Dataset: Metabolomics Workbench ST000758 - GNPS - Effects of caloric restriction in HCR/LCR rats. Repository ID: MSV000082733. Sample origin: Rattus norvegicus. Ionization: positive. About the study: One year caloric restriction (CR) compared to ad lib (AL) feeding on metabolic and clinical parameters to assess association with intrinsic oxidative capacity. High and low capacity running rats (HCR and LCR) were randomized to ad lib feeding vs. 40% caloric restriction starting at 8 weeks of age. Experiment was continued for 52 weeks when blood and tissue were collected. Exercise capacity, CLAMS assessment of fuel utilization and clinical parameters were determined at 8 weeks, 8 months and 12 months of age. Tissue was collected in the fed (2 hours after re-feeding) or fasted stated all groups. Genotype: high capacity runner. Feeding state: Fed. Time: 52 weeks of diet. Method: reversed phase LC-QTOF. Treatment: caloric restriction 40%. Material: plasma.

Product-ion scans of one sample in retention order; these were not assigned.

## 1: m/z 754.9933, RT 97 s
104.1062 9
184.0722 9
313.2734 2
386.0588 3
459.2472 18
478.3242 10
496.3380 78
497.3456 2
507.3166 2
518.3179 84
519.3177 3
598.2742 2
701.3691 2
754.9879 100

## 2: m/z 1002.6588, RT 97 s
104.1071 1
184.0729 1
459.2476 1
478.3268 1
496.3388 6
510.3573 1
518.3170 3
754.9879 1
910.5414 1
991.6699 17
992.6641 1
999.4423 1
1002.6555 100

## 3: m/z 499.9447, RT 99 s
104.1071 35
105.1118 16
184.0724 99
185.0745 62
186.0781 98
187.0809 22
443.2774 27
478.3291 11
479.3366 18
481.3378 100
496.3390 56
497.3312 11
497.3494 36
498.3480 11

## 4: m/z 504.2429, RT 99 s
119.0845 12
124.9987 9
184.0707 8
363.2755 32
363.2968 27
444.2693 24
445.2823 100

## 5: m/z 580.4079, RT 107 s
104.1070 2
184.0731 11
504.3438 6
522.3543 100
580.4064 13

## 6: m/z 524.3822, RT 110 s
86.0979 5
104.1075 27
105.1102 9
124.9993 5
184.0728 100
185.0761 44
186.0774 32
341.2987 5
506.3480 72
522.6899 7

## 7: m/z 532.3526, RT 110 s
86.0977 2
104.1069 4
146.9813 15
327.2900 31
349.2741 1
473.2618 100
530.6505 1

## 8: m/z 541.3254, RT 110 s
104.1082 8
184.0734 1
219.1722 1
240.0974 2
321.2076 1
339.2897 3
445.2021 2
457.2058 4
475.2160 2
504.2742 3
504.3434 12
511.7909 6
539.6022 2
541.3292 100

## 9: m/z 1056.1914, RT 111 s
104.1058 5
504.3552 3
522.3328 2
522.3583 2
534.2876 4
536.3790 1
544.3440 3
545.3331 1
560.2854 1
560.3110 6
762.9605 1
916.0891 4
1045.7130 2
1056.1942 100

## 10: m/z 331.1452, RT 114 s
149.0199 4
205.1045 15
207.1153 4
219.1158 6
220.1239 100
225.0702 6
235.1469 87
277.2140 6
281.1138 4
295.2285 11
296.3073 4
299.1173 8
313.1332 7
331.1455 42

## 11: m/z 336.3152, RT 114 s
57.0708 2
83.0860 1
89.0600 24
95.0853 3
109.1029 1
121.1012 2
133.0858 8
135.1160 2
151.0959 100
169.1567 4
197.1957 1
301.2873 6
319.2850 49
336.3188 42

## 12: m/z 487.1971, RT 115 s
157.0615 1
219.0543 16
353.1242 7
427.2803 1
428.2823 9
428.3077 2
487.1992 100
